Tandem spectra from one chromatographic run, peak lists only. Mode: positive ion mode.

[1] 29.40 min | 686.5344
273.2429   14
274.2399   10
300.1548   10
335.1802   12
357.1487   100
358.1484   10
359.1617   13
379.3050   17
398.1677   35
419.3365   12
473.2451   12
666.5091   10
667.5110   19
669.5071   14
670.5218   10
673.4844   9
684.5300   12
686.5359   99

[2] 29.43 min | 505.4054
105.0713   31
107.0814   46
117.0702   38
145.1164   24
287.2568   24
296.2399   51
298.3091   24
315.2261   33
316.2358   24
346.2710   27
465.3356   92
466.3518   37
467.3619   43
469.3632   37
471.3341   50
487.4095   33
502.3693   47
503.3250   100

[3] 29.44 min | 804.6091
133.0827   9
268.1507   5
296.1783   5
329.7499   5
357.1435   13
357.2602   5
360.7386   5
371.2231   7
414.1754   8
418.1259   7
423.2840   9
485.3217   5
522.3267   6
534.2467   5
585.8881   5
591.3570   100
592.3552   44
709.4767   8

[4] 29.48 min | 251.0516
95.0456   100
96.0305   30
98.9772   18
121.0254   32
130.0340   71
146.0935   28
152.0574   16
153.0641   24
181.0634   19
205.0902   17

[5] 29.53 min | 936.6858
115.0776   51
133.0978   51
292.2250   62
375.2379   53
381.2317   59
445.1974   53
449.2574   68
467.2522   54
497.2672   55
511.2686   68
523.3295   50
524.3162   76
537.4155   59
548.2669   56
629.4099   82
691.2901   51
920.6532   100
921.6436   91

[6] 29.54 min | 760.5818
133.0875   1
277.2226   1
313.2164   3
353.2182   2
372.2688   1
373.2473   1
385.2852   1
459.2814   1
503.3128   2
547.3307   43
548.3375   20
549.3394   2
601.4527   2
743.5359   4
744.5466   1
745.5368   4
758.5358   3
760.5770   100

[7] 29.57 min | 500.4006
91.0535   3
107.0584   6
110.0575   8
119.0712   3
121.0660   5
135.0804   3
261.2178   4
281.1720   7
291.2307   100
292.2318   23
293.2322   3
305.2482   11
306.2520   3
343.2041   4
349.2705   12
357.2183   3
359.1939   4
483.3621   17

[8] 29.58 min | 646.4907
117.0866   45
261.2148   27
291.2261   38
292.2248   34
305.2485   38
307.2668   34
311.1846   45
312.1843   27
335.1607   100
349.2661   65
355.2109   89
376.1955   37
437.3232   43
438.3225   27
495.3649   77
496.3799   28
629.4587   91
644.5256   45

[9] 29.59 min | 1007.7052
101.0568   85
323.2301   12
324.2441   8
328.1859   7
341.2397   9
357.1497   10
391.2881   8
419.2668   7
441.2643   11
454.3329   17
532.3687   6
550.3873   6
619.3936   8
619.5243   7
653.4838   6
990.6949   6
991.7219   7
1007.7028   100

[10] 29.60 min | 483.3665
103.0461   5
121.0620   5
148.1321   2
283.1735   11
287.2296   3
291.2332   4
315.1576   3
334.3035   3
399.3313   2
421.3489   4
428.3094   3
447.3525   3
450.4052   3
465.3809   5
479.9829   2
480.5450   90
481.3468   5
481.5486   100

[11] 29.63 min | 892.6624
105.0678   53
251.0911   50
270.7031   64
271.0292   46
272.1225   60
291.1989   43
310.1933   53
320.2173   49
369.3591   47
398.2483   48
423.2916   89
432.1603   54
487.2938   46
489.2673   68
504.4404   49
517.3373   52
658.3082   46
877.6394   100

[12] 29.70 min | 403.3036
91.0465   33
98.0945   29
101.0633   76
105.0675   37
107.0800   28
118.0829   28
121.0948   29
129.0051   32
147.1045   36
171.1326   59
277.2174   100
290.1562   32
307.2780   30
339.3329   29
361.2012   30
366.3456   34
369.2596   56
401.3839   52

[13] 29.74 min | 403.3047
91.0491   53
95.0766   38
96.0647   38
105.0790   35
107.0837   92
116.0657   39
117.0675   85
171.1817   36
270.0281   36
277.2174   100
278.2428   42
282.2999   34
295.2361   64
321.3033   41
358.2582   39
359.2701   36
365.2897   37
385.2643   50

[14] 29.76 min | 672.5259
133.0873   4
284.2936   5
327.1974   2
371.2360   4
415.2507   4
459.2774   100
460.2818   25
461.2803   3
655.4936   8
670.5210   3
672.5223   83

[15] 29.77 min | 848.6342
111.0773   13
133.0918   11
293.1163   12
313.2711   14
315.7117   11
321.2310   12
357.6887   11
359.2895   12
361.2381   11
391.1895   14
461.3598   19
507.2123   11
765.7955   11
831.5939   28
832.6061   75
833.6053   13
834.5701   13
848.6414   100

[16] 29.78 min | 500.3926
91.0493   3
101.0547   4
105.0658   8
107.0676   3
110.0581   4
118.0777   2
119.0805   4
121.0629   4
261.2197   5
281.1726   4
287.2413   3
291.2314   100
292.2339   18
293.2379   3
305.2458   9
343.2147   2
349.2749   8
483.3630   11

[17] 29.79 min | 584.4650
101.0527   14
121.0644   9
291.2269   17
300.1592   16
311.1825   26
318.1671   9
371.2259   100
411.3519   12
412.3506   8
437.3314   9
539.4188   10
556.4182   11
557.4180   7
566.4116   47
567.4134   24
568.4382   7
571.4100   7
584.4673   30

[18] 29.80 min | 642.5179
269.1770   11
305.2393   9
311.1867   19
331.2645   11
335.2728   22
337.1948   11
345.2860   9
349.2646   11
355.2163   9
375.3060   30
437.3240   10
495.3586   18
625.4791   33
626.4857   18
627.4693   11
629.4664   26
640.5817   8
642.5111   100

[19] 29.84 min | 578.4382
115.0703   53
117.0878   100
269.2572   26
291.2126   79
309.2218   21
349.2677   54
367.2802   23
407.2965   94
429.2839   23
442.3329   23
465.3311   49
466.3504   24
523.3856   25
531.3914   30
540.4212   22
541.3942   23
576.3583   26
576.4429   24

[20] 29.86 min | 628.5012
101.0582   2
133.0856   4
309.1862   2
327.2041   2
371.2209   6
397.2402   2
415.2520   100
416.2571   20
417.2535   3
611.4738   4
628.4974   40

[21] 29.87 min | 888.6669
115.0730   44
265.2504   32
267.1506   29
307.1547   30
357.1376   26
370.8745   27
413.0257   26
424.1951   25
441.0747   26
479.3050   30
486.2820   24
499.3256   48
500.2072   37
501.3593   100
502.3403   36
504.4538   25
532.2778   27
578.2562   25

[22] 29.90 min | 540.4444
109.0965   5
267.1495   7
283.1744   4
292.0476   7
305.2598   5
315.2824   4
316.2862   4
327.1998   100
328.2051   19
335.2608   8
355.2192   4
426.1083   6
523.4267   10
524.4099   6
527.3845   9
537.5850   10
538.4005   8
538.5880   91

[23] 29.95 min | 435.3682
95.0332   12
106.0658   11
108.1059   11
113.0547   11
127.1041   12
131.0805   13
205.1994   12
251.0458   100
252.0466   19
292.0729   15
297.2407   11
312.2575   13
352.3197   19
381.2117   12
383.2927   17
419.3741   11
433.2196   18
433.3579   24

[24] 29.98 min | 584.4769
101.0566   7
133.0856   5
283.1753   3
327.2110   4
371.2259   100
372.2303   20
373.2310   4
567.4460   3
584.4695   19

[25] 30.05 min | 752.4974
105.0631   5
133.0859   4
163.0762   6
295.6931   5
328.7562   3
335.2539   4
343.7540   4
357.1442   6
381.1980   4
383.1703   3
421.3022   4
479.2054   3
618.3914   3
675.4615   4
749.4958   6
749.6289   3
750.5405   6
752.4955   100

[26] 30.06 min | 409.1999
95.0414   5
107.0786   11
117.0859   4
130.0948   4
130.1628   7
152.0572   13
153.0651   8
156.1386   64
189.0425   4
251.0462   100
252.0538   19
292.0763   12
373.3300   4
391.3444   4
392.3310   11
407.3435   5
407.4459   4
409.2047   89

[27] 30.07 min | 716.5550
117.0884   3
133.0845   3
285.2803   3
291.2248   1
309.1898   1
329.3017   4
353.2195   1
373.3126   1
397.2458   1
407.2966   1
459.2703   1
503.3023   4
504.3171   1
655.4855   1
699.5245   36
700.5273   13
701.5291   4
716.5499   100

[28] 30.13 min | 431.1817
105.0636   1
107.0887   1
277.2154   1
295.2083   1
311.2885   1
332.1122   1
367.2402   2
368.2363   1
397.3179   1
415.2482   1
428.9297   1
429.2981   1
431.1820   100

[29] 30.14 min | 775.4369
399.2091   100
400.2118   28
401.2085   13

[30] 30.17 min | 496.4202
270.3181   3
283.1743   11
494.5638   100

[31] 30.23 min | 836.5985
105.0651   84
106.0784   23
133.0924   13
284.3095   14
291.2338   24
445.2666   16
455.3442   12
479.3091   14
507.2915   14
508.2931   21
569.4041   26
570.4141   20
612.3528   32
716.4157   27
805.4697   13
820.4936   61
821.6002   14
836.6005   100

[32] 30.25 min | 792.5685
105.0657   15
107.0805   3
121.0890   3
339.2894   6
357.1454   3
417.2969   3
464.2718   3
525.3800   5
567.3329   4
568.3260   7
583.4163   6
605.5489   100
606.5524   48
607.5423   3
672.3835   5
775.5293   5
777.4800   4
792.5797   27

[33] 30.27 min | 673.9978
101.0684   8
117.0850   14
133.0772   11
285.2705   14
291.2164   16
299.7287   9
327.1970   10
329.3006   12
349.2581   21
407.2974   24
459.2784   16
465.3481   9
466.3436   8
655.4937   100
656.4995   38
657.5001   10
658.4792   8
671.4190   9

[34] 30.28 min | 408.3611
95.0466   23
105.0679   16
107.0726   9
131.1054   14
133.0817   35
152.0558   11
153.0768   14
195.1156   11
251.0458   92
252.0449   18
253.0443   10
315.2919   62
333.2989   9
355.3094   24
373.3114   38
391.3394   100
392.3269   15
393.3497   11

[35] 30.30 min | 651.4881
117.0904   84
131.0771   15
291.2194   53
292.2255   23
308.2647   16
311.2041   16
349.2556   39
350.2682   18
357.1269   15
407.3067   30
465.3333   44
466.3494   19
523.3975   23
631.4750   25
632.4810   16
636.4202   16
648.4807   47
649.4376   100

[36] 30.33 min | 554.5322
102.0933   21
270.2729   31
283.1738   18
283.2597   21
287.2522   82
291.2294   29
298.3089   25
299.0631   42
311.2901   46
355.0653   100
371.0958   44
371.2202   18
372.1071   27
537.4236   29
538.4227   18
551.6199   30
552.3795   24
552.6024   33

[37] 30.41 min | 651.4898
109.0879   16
117.0894   100
130.0342   21
291.2146   85
292.2240   18
293.2341   19
307.2510   26
349.2557   66
407.2922   56
408.2977   29
459.3311   17
462.2975   20
465.3415   32
483.3441   33
523.3976   24
581.4297   23
648.5168   20
649.4374   37

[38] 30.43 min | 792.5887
109.0977   4
121.0642   5
291.2328   4
292.2309   3
316.1115   3
331.2733   3
339.2833   4
399.2327   7
483.3449   8
525.3762   15
526.3860   6
583.4185   5
584.4157   4
605.5475   100
606.5530   41
775.5424   8
776.5524   11
792.5850   68

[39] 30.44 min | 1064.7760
101.0575   100
102.0624   6
118.0867   2
119.0241   2
246.2368   3
259.0813   2
284.2714   3
303.2289   2
333.2429   4
367.2640   3
411.3668   3
413.3745   2
617.3934   2
625.4797   2
651.2939   3
665.9948   2
691.2908   3
1048.7081   5

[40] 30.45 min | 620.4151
91.0550   12
105.0703   15
109.0968   8
130.1565   9
133.1011   9
283.2637   9
291.2353   19
295.1507   9
309.2799   36
310.2797   9
407.3092   9
437.2333   10
484.3289   9
505.3222   43
506.3260   23
603.3462   12
618.4509   12
620.4162   100

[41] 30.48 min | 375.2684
102.0555   5
106.0526   5
107.0769   5
111.0230   5
127.1369   7
138.0946   5
151.0971   7
273.1994   100
274.2157   12
299.2127   6
303.3153   6
340.3047   6
341.2832   9
358.2075   8
361.2858   5
372.2283   6
373.2719   5
375.2714   28

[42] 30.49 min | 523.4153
95.0823   6
107.0773   6
270.0713   8
270.3139   15
271.0762   7
283.2678   5
288.0837   9
289.0890   13
296.3281   10
298.3490   7
327.2000   13
479.4009   5
507.3171   5
507.4275   5
520.5819   100
521.1832   12
521.3431   12
521.5820   79

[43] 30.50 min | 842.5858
99.0423   5
113.0909   5
283.2619   100
284.2638   49
357.7736   6
365.2191   5
374.7596   7
378.3285   5
395.3233   5
423.3079   13
485.2370   5
625.3710   5
641.4405   5
809.4953   7
825.5443   7
826.5557   13
827.5594   5
828.5125   5

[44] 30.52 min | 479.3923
101.0660   24
105.0669   42
131.0747   29
283.2513   24
299.2567   27
403.3108   22
429.3208   25
435.3611   30
439.1217   28
441.3269   30
442.3296   22
443.3519   93
445.3451   33
459.3171   30
463.3709   33
464.3684   25
465.3792   24
477.3720   100

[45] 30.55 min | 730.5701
262.2169   4
270.7049   5
292.7184   6
296.1787   5
307.7279   6
309.1906   8
397.2569   5
399.2464   6
441.2714   7
499.3139   7
517.3214   33
518.3230   5
538.4857   5
712.5284   5
713.5277   9
728.4808   7
728.7429   4
730.5638   100

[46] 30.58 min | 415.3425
97.0954   6
105.0354   6
107.0730   9
108.0925   5
259.1926   6
271.1424   9
277.2128   40
279.2291   6
293.2085   9
295.2242   29
302.0986   16
313.2765   7
365.3061   29
366.3130   7
379.3363   7
396.3258   5
399.3275   6
413.3254   100

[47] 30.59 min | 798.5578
283.2589   100
284.2647   37
290.7244   9
355.2596   25
356.2765   8
357.1421   7
357.2785   7
397.3376   7
415.3405   10
631.4153   11
633.4562   7
748.5513   15
763.5056   7
765.5650   10
781.5259   31
782.5272   40
783.5150   17
798.5664   67

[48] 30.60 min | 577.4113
115.0688   9
269.2434   32
283.2645   33
291.2099   8
292.2348   6
309.2736   100
310.2931   26
311.2826   9
349.2537   10
389.2378   7
407.2828   12
425.3104   10
441.3023   9
483.3584   7
531.3982   12
541.3660   6
563.3668   7
575.4287   12

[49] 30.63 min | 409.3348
107.0718   4
133.0841   14
134.0910   2
195.1218   2
285.2776   5
329.3079   2
347.3135   5
391.3402   100
392.3446   21
393.3437   4

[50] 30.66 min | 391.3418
121.0333   43
122.0563   52
133.0777   100
267.2684   31
281.3002   58
283.2526   55
289.0141   42
297.3335   38
332.3327   42
345.2607   36
352.0117   60
356.3093   56
373.3163   35
375.0982   55
375.3330   41
376.2150   69
388.3270   34
389.2928   70

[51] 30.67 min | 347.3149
91.0563   17
105.0937   31
109.0283   6
111.1119   32
115.0110   6
118.0523   24
121.0233   62
127.1418   22
133.0769   100
149.0428   17
152.0619   9
259.2152   31
295.2293   17
301.1213   16
327.2844   23
331.2743   26
345.2556   12

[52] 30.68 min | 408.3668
107.0702   4
111.1134   3
133.0850   15
151.0951   2
195.1266   3
285.2762   7
329.3053   3
347.3167   3
391.3410   100
392.3430   19
393.3497   3

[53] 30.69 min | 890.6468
103.0223   20
109.0396   32
194.1066   19
267.1208   24
278.2044   19
283.2581   96
284.2705   100
314.7349   24
327.1459   27
415.1893   33
416.1982   28
423.2932   39
443.2240   96
470.3088   28
529.3743   21
649.4240   22
657.3644   19
874.6348   32

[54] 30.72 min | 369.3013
299.2561   76
335.2984   100
336.2973   70
367.2436   77

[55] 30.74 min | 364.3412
89.0520   4
107.0726   8
111.1141   3
113.1292   3
127.1486   4
133.0848   19
134.0821   3
151.0975   32
152.1012   4
285.2814   8
347.3147   100
348.3185   25
349.3075   5
362.1904   3

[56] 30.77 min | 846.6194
139.1069   3
267.0681   4
283.2624   100
284.2662   29
285.2893   5
307.7248   4
314.7549   3
336.7381   4
357.1545   6
373.1011   4
409.3235   4
462.3096   4
471.0977   6
630.4296   4
665.3351   4
830.5936   17
831.5703   8
846.6085   36

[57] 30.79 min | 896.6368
97.0931   15
282.6868   11
299.2612   14
300.2599   44
313.2724   57
314.2798   27
349.1632   11
423.3142   11
424.3189   48
425.2465   12
463.3387   12
497.2816   13
537.4944   12
538.4847   100
539.4898   26
555.5005   23
556.5128   24
557.5315   18

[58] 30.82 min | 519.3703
250.0665   4
270.0755   21
271.0752   4
288.0885   31
289.0963   7
300.0876   5
306.1251   17
330.1219   8
344.0803   7
362.1852   15
404.1398   4
418.2494   52
419.2515   14
474.3114   100
475.3173   27
476.3098   5
517.3361   7
519.3648   25

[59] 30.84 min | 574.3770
91.0511   6
99.0829   9
101.0696   100
102.0685   10
102.1294   13
113.0564   6
269.2490   28
270.2509   7
283.2589   19
349.2491   8
441.2997   6
539.3469   6
554.3961   7
556.4531   12
571.4022   8
571.5977   6
572.3963   8
572.5230   10

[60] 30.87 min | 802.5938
101.0584   3
117.0859   3
283.2615   100
284.2654   35
309.2008   2
357.1415   4
405.2256   2
415.3218   5
416.3347   3
547.4228   2
689.4094   2
785.5625   12
786.5652   13
787.5719   7
802.5882   72

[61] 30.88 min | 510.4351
270.3156   2
284.3241   2
297.2179   3
301.2727   14
302.2767   2
309.2869   3
359.3239   3
471.3413   4
493.4043   3
495.3997   2
508.3949   4
508.5786   100

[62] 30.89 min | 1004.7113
270.0325   6
309.2780   92
310.2804   22
343.2841   6
347.2083   6
354.2970   6
362.1897   6
383.2596   6
408.3496   6
493.3111   14
515.3611   7
520.1724   7
521.1713   7
524.3001   7
543.1703   7
574.3864   6
636.4256   8
1004.7099   100

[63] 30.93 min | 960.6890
133.0760   10
308.0458   6
309.2753   100
310.2804   62
311.2760   15
323.2854   6
353.2890   8
475.3477   6
478.1881   6
485.3789   9
515.3434   7
565.5379   7
658.8415   9
927.5417   7
944.6685   10
945.6587   10
946.6703   9
960.6953   19

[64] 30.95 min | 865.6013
108.0823   53
143.1096   57
285.0960   60
309.2591   100
314.2693   65
324.3105   54
337.1695   59
344.1675   58
372.7901   68
401.7897   68
413.2525   56
423.2891   54
475.2990   60
486.3406   63
534.3295   58
562.8269   57
666.4738   65
785.4694   59

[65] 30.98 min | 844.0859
101.0738   60
130.0404   49
133.1049   87
283.2544   100
303.9953   54
322.2346   54
327.7659   64
341.3438   62
345.2137   50
377.2072   72
405.3311   46
423.3200   89
544.3500   74
800.7025   49
811.4356   62
829.5596   76
830.6003   59
836.0652   56

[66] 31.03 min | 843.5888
109.1000   44
114.0328   48
123.0799   41
283.2792   48
289.2210   49
309.2101   41
313.3090   100
316.2048   46
319.7525   66
333.7173   41
344.6869   46
357.3387   100
373.1110   43
402.3534   62
493.8096   60
507.2747   41
655.3772   63
736.4209   49

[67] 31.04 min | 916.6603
97.0629   46
309.2873   100
310.2747   62
311.2737   23
313.1341   22
335.2888   20
338.1274   23
340.1735   24
409.3263   22
415.2943   18
423.3130   17
442.3271   25
467.4547   23
499.3408   24
515.8828   23
538.3416   19
649.3701   25
901.5899   28

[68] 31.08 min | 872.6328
95.0995   4
107.0959   4
301.1545   4
309.2744   100
310.2774   60
311.1844   4
311.2975   9
312.2845   7
353.3062   6
444.8145   5
463.2854   5
587.3527   5
663.4159   13
697.5656   4
725.5376   4
856.5876   8
857.5963   9
872.6428   6

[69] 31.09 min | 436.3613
95.0875   6
105.0676   5
109.0942   8
130.1579   4
255.2297   100
256.2352   23
263.1451   4
275.2682   6
357.1416   5
375.3264   26
385.3147   24
386.3137   4
393.3042   7
403.3229   36
419.2931   4
419.3775   6
421.3324   5
434.3429   6

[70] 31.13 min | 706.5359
121.0652   2
283.2653   2
291.2284   3
293.1639   2
311.1847   4
312.1937   2
316.1170   7
349.2678   2
355.2121   2
369.2222   2
437.3228   3
495.3728   5
496.3608   3
687.5078   6
688.5112   2
703.4722   2
704.5256   15
706.5320   100

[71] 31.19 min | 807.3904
116.0496   12
172.1204   2
302.1025   3
415.1884   100
416.1884   44
417.1845   31
418.1754   6

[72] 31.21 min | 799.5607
116.0523   32
117.0939   5
133.0860   10
134.0852   3
172.1145   9
264.0579   3
313.3085   9
341.7662   4
357.3357   4
363.7919   6
393.2057   100
394.2026   9
415.1906   7
580.3085   10
679.4277   3
791.0617   5
791.5406   10
792.0530   5

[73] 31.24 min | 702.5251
117.0898   28
133.0855   10
291.2224   27
301.2776   12
311.1877   17
349.2702   11
355.2097   10
407.3045   12
437.3262   12
491.3954   9
495.3679   20
501.3233   18
683.5282   29
684.5317   9
685.5219   8
687.4930   19
688.5012   12
700.5481   100

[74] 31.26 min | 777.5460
117.0912   6
133.0846   14
134.0948   5
265.1620   6
295.6948   8
309.1892   6
313.3094   22
341.7702   9
342.2711   8
353.2176   6
357.3370   15
363.7855   11
656.8959   6
769.0334   26
769.5382   18
770.0175   9
771.0307   5
777.5459   100

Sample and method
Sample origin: Microbacteriaceae
Instrument: micrOTOF-Q II
This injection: extract: ethyl acetate; medium: A1 liquid medium; method: C18 reverse phase, ESI positive, micrOTOF-Q II; material: bacterial culture extract; setting: marine, Antarctica; insecticidal activity class: C
Title: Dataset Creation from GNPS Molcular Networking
